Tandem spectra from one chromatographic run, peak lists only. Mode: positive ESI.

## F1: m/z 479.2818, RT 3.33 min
strong (>30%): 479.2853
medium (5-30%): 107.0512 149.0629 173.0613 175.0835 219.0985 309.1145 331.1534 343.1552 353.0735 367.1483 376.0782 403.1093 449.2432

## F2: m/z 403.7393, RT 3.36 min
strong (>30%): 89.0603 133.0934 177.1119 181.0573 196.0724 210.1131 233.0714 277.0963 287.1510 367.2163 395.2282 396.2427
medium (5-30%): 183.1450 217.1091

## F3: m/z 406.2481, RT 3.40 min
strong (>30%): 133.0872 177.1109
medium (5-30%): 89.0601 90.0607 134.0882 161.0660 175.0984 182.1003 195.1200 199.1346 283.1723 353.2175 369.2318 406.2503

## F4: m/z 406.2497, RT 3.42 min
strong (>30%): 89.0586 133.0857 177.1134
medium (5-30%): 87.0455 165.0522 169.0765 181.0449 192.0762 200.1379 221.1386 233.0836 283.1935 327.1874 406.2553

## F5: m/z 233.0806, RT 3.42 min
strong (>30%): 233.0786
medium (5-30%): 233.1331
weak (<5%): 232.1247

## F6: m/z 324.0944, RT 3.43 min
strong (>30%): 117.0919 181.0527 309.2257
medium (5-30%): 109.0265 115.0747 125.0550 182.0551 215.0175 264.1660 268.0230 273.0276 305.1759 307.1778 308.2114

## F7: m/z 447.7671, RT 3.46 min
strong (>30%): 89.0590 133.0820 177.1123 178.1177 233.0710 440.2581
medium (5-30%): 134.0883 199.1203 232.1269 283.1842 349.1844 357.1402 428.2758 439.2502

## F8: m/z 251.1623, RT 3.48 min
strong (>30%): 121.0671 124.9961 151.0495 153.0911 159.1079 175.1410 207.0635 247.0823

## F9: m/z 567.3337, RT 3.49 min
strong (>30%): 567.3356
medium (5-30%): 89.0595 181.0529 240.1568 255.0148 269.1431 282.9472 283.1658 294.1049 301.1441 323.1584 486.1724 564.3710 564.4136

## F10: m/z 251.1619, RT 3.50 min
strong (>30%): 251.1624
medium (5-30%): 107.0455 167.1066 173.0356 192.1015 205.1339 235.1377
weak (<5%): 174.0974 232.1786 248.9093

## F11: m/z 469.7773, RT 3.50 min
strong (>30%): 89.0596 133.0867 177.1122 233.0685 467.2608
medium (5-30%): 166.0907 167.0800 178.1146 221.1379 283.1731 287.1509 417.2650 461.2586 461.7771

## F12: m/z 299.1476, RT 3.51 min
strong (>30%): 299.1454
medium (5-30%): 137.1016 161.0929 167.1098 179.0966 185.1364 193.1263 207.0623 209.1541 225.0681 237.1615 259.0460 265.1416 283.1514

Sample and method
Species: Homo sapiens
Mass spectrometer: maXis
Preparation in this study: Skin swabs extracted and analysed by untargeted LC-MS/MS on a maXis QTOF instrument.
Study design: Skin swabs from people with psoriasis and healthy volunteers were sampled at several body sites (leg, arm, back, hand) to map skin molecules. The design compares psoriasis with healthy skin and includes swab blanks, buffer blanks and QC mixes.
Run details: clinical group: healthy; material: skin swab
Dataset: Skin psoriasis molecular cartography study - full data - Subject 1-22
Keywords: Skin, Psoriasis
